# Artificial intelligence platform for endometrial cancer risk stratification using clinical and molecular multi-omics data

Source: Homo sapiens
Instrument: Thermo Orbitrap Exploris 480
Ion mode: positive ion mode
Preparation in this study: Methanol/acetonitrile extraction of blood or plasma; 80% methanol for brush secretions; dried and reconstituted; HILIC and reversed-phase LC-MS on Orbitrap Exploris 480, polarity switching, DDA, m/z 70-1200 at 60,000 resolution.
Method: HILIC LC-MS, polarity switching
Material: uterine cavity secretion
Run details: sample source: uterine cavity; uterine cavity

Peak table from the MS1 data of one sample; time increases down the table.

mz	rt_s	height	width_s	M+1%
130.098	397	1.0e6	15	-
385.129	397	9.9e5	3	-
99.055	397	9.8e5	7	-
86.060	397	7.7e5	6	-
268.104	397	7.3e5	5	-
258.111	397	7.1e5	3	-
207.014	398	2.0e6	5	-
162.900	398	1.2e6	3	-
216.015	398	9.7e5	3	-
217.155	398	6.8e5	3	-
635.102	398	6.8e5	3	-
274.911	399	3.7e6	3	-
332.895	399	3.3e6	3	-
178.059	399	3.0e6	5	-
340.882	399	1.8e6	3	-
266.924	399	1.6e6	4	-
146.926	399	1.2e6	3	-
253.015	399	7.5e5	3	-
244.980	399	7.4e5	7	-
169.059	399	5.7e5	3	-
308.934	400	6.1e6	16	-
200.041	400	6.0e6	5	7
356.913	400	3.3e6	3	-
78.956	400	2.4e6	4	-
150.014	400	2.4e6	5	-
242.962	400	2.4e6	5	-
504.888	400	2.0e6	3	-
414.898	400	1.8e6	3	-
422.885	400	1.7e6	3	-
496.901	400	1.6e6	3	-
578.904	400	1.3e6	8	-
295.026	400	1.3e6	7	-
512.933	400	1.3e6	3	-
774.859	400	1.2e6	3	-
177.025	400	1.2e6	5	-
544.881	400	1.1e6	3	-
430.929	400	8.5e5	3	-
200.975	400	8.0e5	4	-
300.947	400	7.7e5	5	-
324.907	400	6.1e5	3	-
337.981	400	6.0e5	3	-
213.022	400	6.0e5	3	-
200.069	400	4.7e6	3	-
359.963	400	2.8e6	7	-
184.095	400	2.7e6	5	-
472.940	400	2.1e6	21	-
207.998	400	1.8e6	5	-
390.937	400	1.7e6	12	-
507.938	400	1.7e6	7	-
355.046	400	1.6e6	5	-
120.003	400	1.4e6	9	-
279.111	400	1.2e6	3	-
629.933	400	1.1e6	7	-
665.423	400	1.1e6	3	-
314.020	400	1.0e6	7	-
176.041	400	9.9e5	7	-
499.950	400	9.5e5	3	-
613.903	400	8.0e5	3	-
204.968	400	8.0e5	8	-
125.021	400	7.7e5	3	-
273.044	400	6.9e5	3	-
282.978	400	5.7e5	5	-
229.980	401	3.7e6	5	-
271.965	401	3.6e6	3	-
311.984	401	3.5e6	5	-
441.966	401	3.2e6	7	-
156.042	401	3.1e6	4	-
140.068	401	2.9e6	3	-
169.986	401	2.3e6	5	-
102.055	401	2.1e6	5	-
361.059	401	1.8e6	5	-
596.041	401	1.4e6	3	-
425.935	401	1.3e6	9	-
777.908	401	1.2e6	5	-
695.905	401	1.2e6	6	-
550.979	401	1.2e6	3	-
269.973	401	1.2e6	3	-
273.962	401	9.4e5	3	-
263.137	401	9.4e5	7	-
178.993	401	9.3e5	5	-
134.019	401	6.8e5	3	-
383.041	402	4.9e6	5	-
244.954	402	4.6e6	5	-
523.969	402	3.6e6	7	-
366.975	402	2.8e6	18	-
174.014	402	2.7e6	6	-
589.941	402	2.7e6	7	-
80.948	402	2.3e6	7	-
859.911	402	1.9e6	6	-
839.000	402	1.6e6	4	-
780.958	402	1.4e6	3	-
490.963	402	1.3e6	10	-
1023.916	402	1.2e6	5	-
402.977	402	1.0e6	7	-
793.936	402	9.7e5	5	-
319.971	402	5.6e6	7	-
418.005	402	4.9e6	6	-
120.966	402	3.9e6	16	-
671.944	402	3.5e6	7	-
810.465	402	2.5e6	5	-
592.991	402	2.0e6	5	-
687.460	402	1.7e6	6	-
246.951	402	1.6e6	8	-
510.988	402	1.3e6	5	-
572.965	402	1.2e6	11	-
557.992	402	1.1e6	3	-
875.426	402	9.4e5	5	-
606.981	402	9.1e5	3	-
168.099	402	9.1e5	7	-
574.058	402	8.8e5	3	-
255.033	402	7.9e5	4	-
405.023	403	6.9e6	5	13
893.992	403	6.2e6	5	20
835.950	403	4.0e6	6	30
917.953	403	3.9e6	5	-
975.996	403	3.8e6	5	-
445.016	403	3.2e6	5	-
999.957	403	2.7e6	6	26
769.463	403	2.6e6	6	57
174.998	403	2.5e6	6	-
581.496	403	2.4e6	5	-
336.002	403	2.3e6	7	-
728.460	403	2.3e6	5	-
569.029	403	2.3e6	5	-
487.026	403	2.2e6	5	-
1057.998	403	2.2e6	6	-
798.482	403	2.1e6	5	-
880.486	403	2.0e6	4	-
527.019	403	2.0e6	5	-
1081.959	403	1.8e6	5	-
674.994	403	1.8e6	5	-
269.014	403	1.7e6	7	-
634.478	403	1.6e6	5	-
663.499	403	1.5e6	4	-
187.005	403	1.3e6	6	-
988.917	403	1.1e6	5	-
916.429	403	9.9e5	5	-
793.423	403	9.4e5	5	-
933.469	403	9.4e5	7	-
449.982	403	6.8e5	5	-
624.022	404	7.4e6	5	18
706.025	404	6.1e6	5	22
788.027	404	5.2e6	5	22
870.031	404	3.9e6	4	28
593.476	404	2.3e6	4	-
952.033	404	2.3e6	5	-
651.032	404	2.0e6	5	-
675.479	404	2.0e6	5	-
756.997	404	1.8e6	5	-
699.440	404	1.6e6	5	-
621.397	404	1.6e6	8	-
1034.037	404	1.5e6	5	-
815.038	404	1.4e6	3	-
921.990	404	1.3e6	7	-
514.926	404	1.3e6	10	-
617.437	404	1.2e6	7	-
353.093	404	1.2e6	5	-
664.999	404	1.2e6	17	-
962.487	404	1.1e6	3	68
757.981	404	1.1e6	5	-
921.004	404	1.1e6	5	-
945.449	404	1.0e6	5	-
957.430	404	9.8e5	3	74
764.403	404	8.8e5	5	-
741.967	404	8.6e5	4	-
266.962	404	8.4e5	7	-
576.436	404	8.2e5	5	-
868.506	404	8.0e5	5	-
475.989	404	7.7e5	5	-
753.947	404	4.3e6	7	-
605.973	404	2.6e6	7	-
757.482	404	2.5e6	5	-
500.008	404	2.4e6	7	-
781.443	404	2.3e6	6	-
605.456	404	2.2e6	6	-
716.481	404	2.1e6	5	45
892.466	404	1.9e6	5	-
822.444	404	1.9e6	6	-
863.447	404	1.8e6	5	55
658.440	404	1.8e6	7	-
564.455	404	1.7e6	5	-
740.441	404	1.6e6	5	-
786.503	404	1.5e6	3	-
941.914	404	1.4e6	7	-
286.971	404	1.4e6	18	-
711.935	404	1.4e6	7	-
331.111	404	1.2e6	5	-
172.980	404	1.2e6	19	-
810.962	404	1.1e6	3	-
632.983	404	9.2e5	5	-
448.979	405	6.4e6	18	-
254.983	405	4.8e6	19	-
189.000	405	2.3e6	18	-
845.025	405	2.2e6	11	-
552.474	405	1.9e6	7	-
798.979	405	1.7e6	9	-
622.496	405	1.6e6	4	-
752.422	405	1.5e6	7	-
517.371	405	1.5e6	7	-
974.471	405	1.4e6	4	-
